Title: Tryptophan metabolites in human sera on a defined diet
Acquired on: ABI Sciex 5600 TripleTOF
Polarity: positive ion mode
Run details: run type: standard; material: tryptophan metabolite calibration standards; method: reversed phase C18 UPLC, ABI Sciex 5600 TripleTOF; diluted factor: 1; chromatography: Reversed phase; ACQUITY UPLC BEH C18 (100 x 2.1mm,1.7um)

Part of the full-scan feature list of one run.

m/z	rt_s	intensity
160.978	53	1.6e2
187.980	53	1.4e2
286.956	53	1.3e2
224.096	53	1.2e2
188.111	53	1.2e2
194.141	53	1.2e2
199.132	53	1.2e2
297.118	53	1.1e2
172.151	53	1.1e2
261.180	53	1.0e2
158.171	53	9.7e1
257.278	53	9.5e1
197.981	53	9.0e1
190.127	53	8.9e1
145.049	53	8.8e1
183.953	53	8.6e1
206.010	53	8.2e1
214.921	53	8.0e1
135.939	53	8.0e1
210.960	53	7.9e1
169.930	53	6.8e1
168.082	53	6.8e1
81.944	53	4.7e1
84.003	55	9.8e1
53.848	55	7.5e1
116.082	55	7.3e1
245.923	60	2.2e2
196.933	60	1.6e2
218.954	60	1.3e2
223.092	60	7.6e1
265.895	60	7.4e1
184.117	60	6.2e1
169.117	62	1.7e2
117.068	62	1.1e2
180.087	62	7.1e1
181.000	62	6.9e1
147.059	62	5.9e1
132.977	65	1.2e2
242.287	65	6.2e1
141.178	67	2.4e2
